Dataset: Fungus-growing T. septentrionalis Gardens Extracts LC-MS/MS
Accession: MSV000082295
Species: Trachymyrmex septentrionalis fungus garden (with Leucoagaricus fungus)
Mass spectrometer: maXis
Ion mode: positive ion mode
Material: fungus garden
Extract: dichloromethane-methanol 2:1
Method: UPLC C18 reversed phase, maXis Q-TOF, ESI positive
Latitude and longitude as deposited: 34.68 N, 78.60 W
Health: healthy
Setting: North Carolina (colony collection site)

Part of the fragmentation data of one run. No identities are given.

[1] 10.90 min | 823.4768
m/z (Th),int
823.485,100
821.656,51
820.662,21
307.259,15
719.499,10
422.922,9
467.295,9
763.852,8
685.427,8
389.277,8
820.592,8
779.064,8
416.261,8
758.193,8
310.266,7
623.505,7
175.145,7
657.526,6

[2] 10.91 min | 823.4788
m/z (Th),int
823.487,100
820.644,51
821.649,29
686.435,9
685.452,7
821.574,7
217.106,6
588.960,6
161.129,6
756.555,6
781.567,6
309.263,6
353.120,6
325.155,6
786.963,6
217.159,6
715.493,5
187.072,5

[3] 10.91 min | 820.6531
m/z (Th),int
818.829,100
687.506,76
818.190,70
629.493,68
818.559,56
134.071,56
526.992,54
720.657,51
800.578,46
819.136,46
541.384,45
761.917,45
595.713,44
818.498,44
252.978,42
775.535,42
777.655,42
380.361,41

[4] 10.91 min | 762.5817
m/z (Th),int
762.591,100
184.074,32
758.518,27
759.214,23
651.469,23
758.865,20
697.449,18
636.526,18
758.161,16
353.250,16
704.011,15
761.056,15
760.628,15
409.210,14
650.431,14
561.317,14
706.488,14
535.157,14

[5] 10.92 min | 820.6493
m/z (Th),int
818.536,100
295.162,72
220.031,68
818.110,67
137.069,61
818.168,57
735.980,56
491.674,54
400.266,54
629.382,52
594.206,51
483.133,50
771.497,50
799.237,50
685.431,49
537.219,48
818.651,48
563.447,46

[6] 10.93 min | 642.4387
m/z (Th),int
502.307,100
351.186,84
158.980,78
371.309,78
636.064,77
170.906,76
627.019,76
337.139,70
573.526,69
640.893,69
211.201,68
607.495,68
282.342,67
493.217,65
569.257,63
193.144,62
640.344,56
385.305,55

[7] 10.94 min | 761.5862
m/z (Th),int
761.589,100
758.511,44
758.845,27
758.188,24
759.204,16
95.089,14
101.075,14
506.674,13
531.044,11
425.016,10
683.081,10
759.838,10
673.641,9
205.158,8
249.916,8
759.504,8
456.317,8
228.170,8

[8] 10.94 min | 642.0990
m/z (Th),int
642.098,100
600.963,12
386.214,11
640.423,10
401.189,10
529.473,9
464.992,8
607.370,8
557.195,8
504.962,8
247.128,8
388.335,8
418.045,8
639.312,8
528.846,7
279.079,7
523.311,7
545.372,7

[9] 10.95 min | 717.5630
m/z (Th),int
717.566,100
142.949,11
716.030,11
714.668,10
546.488,9
124.936,8
173.076,8
380.172,8
625.971,8
410.288,8
550.989,8
647.465,8
487.430,7
560.428,7
437.158,7
130.156,7
329.983,7
583.271,7

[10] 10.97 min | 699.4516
m/z (Th),int
699.457,100
697.331,13
117.087,11
487.328,11
150.071,11
561.307,11
151.036,10
611.434,9
126.068,9
529.316,9
676.463,9
417.175,8
140.078,8
357.343,8
533.201,8
697.462,8
533.263,8
660.003,8

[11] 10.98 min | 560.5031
m/z (Th),int
560.507,100
372.839,12
247.236,10
207.020,10
529.370,9
475.212,9
358.341,8
470.428,8
454.173,7
125.136,7
541.424,7
462.220,7
477.206,6
282.279,6
286.986,6
426.953,5
515.327,5
234.197,5

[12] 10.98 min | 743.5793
m/z (Th),int
743.578,100
699.452,16
700.464,11
633.435,7
701.456,5
577.464,4
137.094,4
576.348,3
503.293,3
285.156,3
740.993,3
673.436,3
699.351,3
741.579,3
740.125,3
145.019,3
187.073,3
148.070,3

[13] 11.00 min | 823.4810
m/z (Th),int
823.481,100
819.617,6
820.627,5
356.297,5
473.304,5
155.055,4
309.290,4
820.668,4
423.369,3
628.950,3
799.516,3
371.238,3
821.245,3
129.103,3
189.163,3
263.237,3
642.452,3
759.606,3

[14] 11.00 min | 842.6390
m/z (Th),int
842.640,100
840.605,12
730.527,9
691.003,5
495.073,5
697.447,5
250.169,5
726.490,5
376.250,4
237.077,4
808.563,4
166.073,4
386.260,4
817.487,4
331.188,4
347.168,4
824.585,4
279.135,4

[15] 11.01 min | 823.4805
m/z (Th),int
823.480,100
686.448,5
821.646,5
819.653,4
757.547,4
821.553,4
368.217,3
309.291,3
174.135,3
240.967,3
215.165,3
758.528,2
799.199,2
821.456,2
575.428,2
505.427,2
512.173,2
702.444,2

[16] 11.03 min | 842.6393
m/z (Th),int
842.650,100
840.631,14
731.547,7
176.127,7
164.130,6
839.528,6
823.643,5
840.930,5
735.513,5
369.257,5
801.499,4
772.985,4
822.250,4
732.534,4
431.145,4
157.157,4
734.527,4
506.261,4

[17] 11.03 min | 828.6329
m/z (Th),int
828.626,100
391.285,46
824.487,26
825.490,22
575.419,21
222.157,16
826.543,16
392.282,13
237.073,11
300.062,9
492.258,9
553.113,9
504.053,8
413.904,7
135.110,7
279.150,7
541.003,7
687.409,7

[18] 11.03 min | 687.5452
m/z (Th),int
687.536,100
685.435,72
505.344,46
279.093,38
201.032,36
685.345,28
203.177,24
324.144,23
136.040,21
111.067,20
653.460,20
643.483,20
175.024,20
236.130,19
325.218,19
643.396,17
574.882,17
604.958,15

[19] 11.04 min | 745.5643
m/z (Th),int
743.582,100
745.555,99
633.436,25
743.509,14
521.298,13
742.493,10
274.110,9
177.059,9
504.577,9
351.272,9
209.104,9
743.458,9
634.405,9
375.215,8
379.271,8
657.395,8
522.328,7
270.015,7

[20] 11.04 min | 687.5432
m/z (Th),int
687.539,100
685.446,59
505.350,41
323.141,25
201.035,24
685.565,20
377.183,18
506.356,16
263.241,15
279.072,15
136.123,14
118.970,13
568.420,13
239.106,13
644.471,13
354.986,12
313.154,12
216.901,11

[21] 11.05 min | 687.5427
m/z (Th),int
687.545,100
505.342,89
201.037,44
685.444,36
279.088,32
323.154,27
554.981,13
575.473,12
683.097,12
506.344,12
645.091,12
128.071,11
232.101,11
241.152,10
370.141,10
404.418,10
583.978,10
280.077,10

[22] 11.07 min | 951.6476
m/z (Th),int
951.655,100
179.149,24
788.861,23
784.857,21
949.643,20
719.571,19
538.286,15
909.196,14
885.470,14
949.543,14
763.008,13
794.600,12
535.171,11
887.616,11
925.607,11
250.965,11
769.288,11
734.959,9

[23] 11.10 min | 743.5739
m/z (Th),int
743.579,100
635.451,26
700.446,16
699.446,14
633.443,11
740.151,9
740.516,9
741.094,8
170.991,8
197.092,8
232.097,8
525.647,7
151.080,7
519.143,7
571.383,6
195.002,6
177.126,6
213.075,6

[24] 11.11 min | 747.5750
m/z (Th),int
747.573,100
635.455,18
745.565,8
636.453,8
743.587,6
523.325,5
744.582,4
521.320,3
637.462,2
744.534,2
634.432,2
636.527,2
197.019,2
543.531,2
288.132,2
633.444,2
167.996,2
133.106,2

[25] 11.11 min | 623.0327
m/z (Th),int
623.033,100
540.005,90
477.985,43
475.994,32
393.977,29
455.988,27
558.014,23
583.485,15
479.992,15
413.968,13
329.958,13
559.021,13
232.916,12
415.976,12
227.922,10
432.289,9
478.040,9
351.880,9

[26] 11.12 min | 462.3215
m/z (Th),int
167.991,100
169.986,29
460.358,14
195.117,11
279.001,10
200.234,9
279.179,9
168.995,8
379.064,8
424.144,7
140.970,6
158.972,6
443.443,6

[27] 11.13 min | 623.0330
m/z (Th),int
540.007,100
623.032,85
477.990,27
558.016,27
291.941,26
455.996,21
415.965,20
475.996,20
458.001,17
393.970,16
395.966,16
350.958,15
354.943,15
621.384,15
332.983,13
331.945,12
153.167,12
309.940,12

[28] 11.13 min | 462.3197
m/z (Th),int
167.995,100
135.014,17
176.995,12
460.392,12
168.995,11
169.983,11
230.014,9
159.013,8
371.256,8
375.115,6
168.183,4

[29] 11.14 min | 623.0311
m/z (Th),int
540.008,100
623.026,81
393.966,43
413.977,31
475.991,29
477.985,27
415.975,22
558.025,16
478.984,15
541.010,13
331.959,12
291.935,12
455.988,11
146.003,10
117.964,10
234.125,9
203.969,9
541.333,9

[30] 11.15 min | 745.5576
m/z (Th),int
745.557,100
633.431,45
743.591,30
521.305,21
634.439,9
743.487,9
635.445,9
459.308,8
167.994,7
636.458,7
518.931,6
743.524,6
524.334,6
681.273,5
313.291,5
725.829,5
124.084,5
357.234,5

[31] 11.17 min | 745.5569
m/z (Th),int
745.563,100
633.441,36
634.434,15
635.462,12
743.567,11
743.624,9
700.466,8
576.993,6
521.308,6
726.156,6
522.303,5
297.052,5
345.116,5
576.312,5
216.920,5
679.407,5
743.520,5
571.473,5

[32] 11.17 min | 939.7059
m/z (Th),int
939.714,100
107.091,6
125.044,5
283.257,5
298.110,5
938.137,5
361.225,4
793.038,4
725.504,4
935.662,4
936.645,4
537.254,3
564.084,3
652.686,3
872.661,3
637.051,3
721.243,3
906.687,3

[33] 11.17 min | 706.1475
m/z (Th),int
301.154,100
704.469,82
213.060,79
500.386,74
373.139,70
664.458,68
325.183,66
663.451,66
264.265,65
334.241,64
115.960,62
304.979,61
406.093,59
360.178,58
578.495,58
583.068,58
703.577,57
422.986,55

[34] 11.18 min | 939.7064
m/z (Th),int
939.712,100
354.311,10
388.190,9
681.565,8
660.270,7
659.310,7
414.120,6
701.466,6
727.445,6
869.630,6
871.628,5
867.593,5
937.163,5
654.077,5
739.330,5
855.625,5
823.549,4
879.619,4

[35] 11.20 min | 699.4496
m/z (Th),int
699.452,100
697.424,6
163.049,4
562.306,3
676.426,2
117.957,2
371.165,2
577.511,2
639.534,2
554.869,2
655.551,2
253.217,2
532.465,2
691.406,2
285.178,2
650.972,2
545.372,2
697.582,2

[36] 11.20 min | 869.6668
m/z (Th),int
869.669,100
109.103,6
467.096,5
285.274,5
486.219,5
839.070,4
345.201,4
785.414,4
866.532,4
215.070,4
266.105,4
561.008,4
867.412,4
480.354,4
867.569,3
754.426,3
755.484,3
532.215,3

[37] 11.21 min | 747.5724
m/z (Th),int
747.582,100
745.563,52
635.460,30
633.425,16
521.325,13
523.324,11
745.473,8
636.456,8
744.511,7
242.075,7
386.242,6
635.531,6
726.173,5
745.162,5
668.370,5
662.109,5
744.471,5
524.333,5

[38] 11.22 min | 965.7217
m/z (Th),int
965.724,100
310.285,9
294.109,8
961.824,8
189.968,7
726.827,7
672.118,6
686.972,5
725.292,5
963.092,5
444.199,5
587.368,5
919.940,5
775.169,4
826.500,4
173.048,4
702.297,4
701.515,4

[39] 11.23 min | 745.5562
m/z (Th),int
745.556,100
633.427,26
634.438,17
635.442,10
523.309,9
726.172,7
167.992,7
701.471,7
636.443,7
521.325,6
743.522,6
743.576,5
290.950,5
725.584,5
465.240,5
477.320,5
146.015,5
161.017,4

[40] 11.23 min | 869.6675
m/z (Th),int
869.669,100
243.933,7
517.362,7
319.228,7
843.260,7
337.118,7
317.164,7
867.228,6
578.418,6
866.280,5
441.211,5
671.531,5
867.514,5
322.209,5
754.423,5
865.585,5
739.445,5
283.257,5

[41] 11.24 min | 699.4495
m/z (Th),int
699.449,100
675.463,3
697.332,3
158.998,2
212.082,2
409.772,2
561.295,2
697.517,2
397.976,2
637.958,2
283.261,2
613.322,2
366.038,2
697.614,2
164.040,2
163.036,2
480.991,2
528.551,2

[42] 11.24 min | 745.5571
m/z (Th),int
745.556,100
633.436,22
634.431,18
725.825,8
700.447,8
728.856,7
195.000,7
743.507,7
433.394,7
521.319,7
743.548,7
170.986,7
729.167,7
581.349,6
167.998,6
526.985,6
635.467,6
176.986,6

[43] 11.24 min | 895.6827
m/z (Th),int
895.682,100
197.080,6
326.222,4
217.109,4
308.232,4
459.354,4
325.948,4
219.103,4
630.989,4
774.497,3
284.266,3
385.252,3
277.222,3
365.022,3
737.187,3
893.354,3
879.689,3
739.406,3

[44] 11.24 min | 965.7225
m/z (Th),int
965.727,100
363.001,7
205.126,6
311.287,6
499.267,6
631.308,6
368.881,6
897.707,5
841.626,5
962.245,5
693.543,4
895.909,4
927.531,4
858.604,4
897.588,4
902.101,4
945.787,2
735.595,2

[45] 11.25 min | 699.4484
m/z (Th),int
699.448,100
95.086,4
275.171,4
158.966,3
173.130,3
499.288,2
598.506,2
246.230,2
641.598,2
226.944,2
130.998,2
696.413,2
653.487,2
560.385,2
632.570,2
121.101,2
582.574,2
697.418,2

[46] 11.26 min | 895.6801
m/z (Th),int
895.685,100
893.713,3
219.112,2
618.402,2
159.990,2
251.048,2
893.554,2
506.343,2
893.325,2
142.948,2
338.944,2
894.038,2
854.641,2
788.978,2
849.521,2
386.960,2
870.035,1
859.033,1

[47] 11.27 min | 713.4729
m/z (Th),int
219.171,100
245.097,69
711.456,69
647.444,61
176.150,49
674.988,44
609.772,39
443.056,38
173.079,38
513.178,38
547.291,37
709.615,37
665.562,36
298.280,35
373.072,34
401.276,34
435.330,34
329.212,31

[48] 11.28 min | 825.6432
m/z (Th),int
825.643,100
823.477,14
744.390,7
408.220,6
739.439,6
397.386,6
822.553,6
822.247,6
235.122,6
734.293,6
743.979,5
150.056,5
309.218,5
725.496,5
586.990,5
761.584,5
822.833,5
823.178,4

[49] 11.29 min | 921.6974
m/z (Th),int
921.699,100
309.282,6
161.017,5
601.521,4
702.444,4
265.961,4
919.626,4
919.708,4
920.127,4
592.881,4
863.506,4
919.136,4
884.795,4
920.167,4
277.164,3
227.949,3
501.172,3
633.945,3

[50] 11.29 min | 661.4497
m/z (Th),int
661.447,100
591.506,28
658.606,16
470.310,15
273.207,14
659.943,13
353.234,13
617.370,12
233.009,12
658.508,12
171.118,12
219.168,11
430.286,11
568.239,11
525.980,11
565.396,11
599.574,11
362.333,11

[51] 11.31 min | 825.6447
m/z (Th),int
825.642,100
823.475,12
95.045,4
284.269,4
822.592,3
823.836,3
222.163,3
764.960,3
129.076,3
156.080,3
335.166,3
822.911,3
625.461,3
823.055,3
661.777,3
823.664,3
415.188,2
562.996,2

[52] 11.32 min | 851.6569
m/z (Th),int
851.649,100
847.639,10
713.451,8
848.656,7
849.638,7
173.082,5
548.988,5
200.085,4
455.223,4
390.188,4
277.131,4
422.176,4
847.431,4
283.261,4
577.508,4
367.142,4
834.643,4
510.258,4

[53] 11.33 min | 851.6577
m/z (Th),int
851.658,100
847.647,5
713.478,4
848.538,4
849.640,3
848.606,3
848.648,3
129.050,3
538.422,3
847.880,3
752.600,2
457.394,2
633.990,2
399.230,2
605.471,2
848.038,2
107.088,2
299.085,2

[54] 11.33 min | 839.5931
m/z (Th),int
839.596,100
837.502,72
399.201,25
837.300,20
299.125,18
662.447,18
383.221,17
837.664,16
751.389,16
487.068,15
694.777,15
771.979,13
195.112,13
779.004,13
241.172,12
726.433,12
662.017,12
700.448,12

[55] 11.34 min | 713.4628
m/z (Th),int
713.461,100
384.195,10
219.179,9
317.209,9
177.163,9
647.005,8
711.474,8
564.415,7
711.450,7
158.967,7
245.114,7
448.214,7
543.369,7
395.054,7
440.948,6
171.112,6
484.327,6
633.993,6

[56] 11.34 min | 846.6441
m/z (Th),int
283.269,100
309.274,41
844.049,38
631.145,25
193.199,24
163.037,22
843.567,20
502.357,19
661.755,18
714.530,18
427.928,17
153.023,17
774.543,17
109.100,16
284.256,16
273.266,15
697.439,15
244.078,14

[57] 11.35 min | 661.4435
m/z (Th),int
661.447,100
659.343,22
659.548,22
125.073,16
591.495,13
223.139,12
339.258,12
323.221,12
301.151,12
325.317,11
325.211,11
553.298,10
136.058,10
601.399,10
245.093,10
658.634,10
659.416,10
345.900,10

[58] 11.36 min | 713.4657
m/z (Th),int
713.469,100
711.453,15
219.180,10
301.160,8
317.209,7
245.095,6
645.674,6
503.328,5
220.192,5
409.123,5
489.161,5
553.356,5
443.380,5
131.091,4
209.018,4
245.172,4
400.269,4
151.146,4

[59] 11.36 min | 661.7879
m/z (Th),int
661.780,100
591.491,24
612.660,23
158.121,22
653.633,22
174.082,19
156.116,18
167.995,18
346.233,17
196.074,16
245.072,16
580.876,15
181.892,15
323.266,15
409.347,15
525.288,14
301.067,13
659.400,12

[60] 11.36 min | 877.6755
m/z (Th),int
877.664,100
831.630,14
123.117,13
188.081,10
187.097,10
728.948,10
874.919,10
232.069,9
662.985,8
741.497,7
810.992,7
776.442,7
339.261,7
309.292,6
722.613,6
576.421,6
873.435,6
709.151,6

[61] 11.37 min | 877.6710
m/z (Th),int
877.671,100
812.437,8
309.273,8
315.081,8
874.824,7
310.298,7
873.568,6
875.678,6
225.064,6
221.015,5
875.729,5
874.137,5
673.783,5
443.209,5
802.933,5
874.599,5
439.173,5
356.062,5

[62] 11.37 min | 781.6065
m/z (Th),int
781.599,100
301.215,13
714.443,11
326.211,9
764.108,8
322.960,8
779.772,7
713.459,7
518.265,7
762.310,7
648.533,7
242.211,6
445.233,6
779.592,6
739.396,6
639.416,6
761.623,6
336.986,5

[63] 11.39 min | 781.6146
m/z (Th),int
781.613,100
778.199,9
713.470,8
779.185,7
305.163,5
500.265,5
777.815,5
778.447,5
779.500,5
260.169,4
657.759,4
251.182,4
341.224,4
777.561,4
701.013,4
711.459,4
425.236,3
778.886,3

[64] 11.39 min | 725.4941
m/z (Th),int
725.498,100
677.462,40
229.107,23
685.443,22
497.383,19
475.135,17
410.269,16
603.660,16
722.515,16
525.852,15
519.191,15
455.060,15
546.170,15
604.528,14
668.878,14
706.157,14
641.963,13
626.534,13

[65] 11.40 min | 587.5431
m/z (Th),int
587.543,100
278.927,14
585.579,12
168.004,11
195.064,10
565.342,10
585.390,9
505.140,9
585.466,9
295.011,8
465.165,8
550.980,8
454.144,8
444.986,8
558.014,8
175.965,8
477.244,7
548.316,6

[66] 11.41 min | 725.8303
m/z (Th),int
725.829,100
685.436,17
586.419,15
217.082,14
142.051,13
385.226,13
587.529,13
677.461,13
457.033,13
723.341,12
174.956,12
219.173,12
723.390,11
678.472,11
556.926,11
723.531,11
261.255,11
319.229,10

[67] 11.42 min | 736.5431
m/z (Th),int
691.476,100
565.342,42
579.356,27
692.498,24
734.533,22
733.516,20
105.072,17
453.206,17
457.105,16
260.141,14
453.238,14
677.462,14
164.009,13
346.299,13
736.533,13
429.198,12
467.179,12
323.300,12

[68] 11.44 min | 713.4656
m/z (Th),int
713.461,100
711.431,3
234.108,2
435.260,2
645.505,2
309.841,2
231.928,2
138.128,1
461.008,1
293.971,1
436.252,1
437.035,1
317.210,1
463.214,1
301.155,1
124.934,1
553.390,1
179.028,1

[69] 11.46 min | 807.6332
m/z (Th),int
807.635,100
137.157,2
283.257,1
184.117,1
169.098,1
626.328,1
507.367,1
618.529,1
547.040,1
309.290,1
803.666,1
805.697,1
699.968,1
588.530,1
176.979,1
343.945,1
797.230,1
553.955,1

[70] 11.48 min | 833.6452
m/z (Th),int
833.651,100
729.377,4
707.397,4
588.557,4
429.327,3
651.828,3
527.352,3
785.349,3
811.569,3
706.956,3
672.994,3
704.512,3
714.493,3
331.107,3
587.542,3
769.030,3
763.219,2
831.486,2

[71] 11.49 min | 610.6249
m/z (Th),int
310.309,100
282.276,69
327.340,59
281.295,47
283.277,42
299.308,40
311.312,33
163.056,22
328.340,22
331.219,20
309.039,14
232.102,14
445.368,13
260.885,13
310.273,13
309.323,13
421.196,12
565.583,12

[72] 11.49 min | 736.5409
m/z (Th),int
691.482,100
692.484,50
565.344,30
733.515,23
579.350,18
587.560,17
566.349,16
734.512,13
575.500,13
654.970,12
551.346,12
733.441,12
254.974,10
598.489,10
609.038,10
513.297,10
692.604,10
377.190,9

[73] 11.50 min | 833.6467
m/z (Th),int
833.646,100
309.274,2
114.053,1
624.248,1
617.542,1
202.884,1
257.229,1
139.117,1
215.039,1
385.228,1
718.373,1
437.285,1
610.253,1
392.940,1
429.160,1
221.120,1
463.867,1
403.311,1

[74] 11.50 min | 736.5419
m/z (Th),int
691.500,100
692.487,84
327.072,67
693.510,47
565.350,46
579.360,28
593.379,26
440.212,25
439.206,24
453.219,23
580.359,23
177.105,20
339.144,18
595.373,17
733.142,17
439.281,16
507.228,16
733.526,16
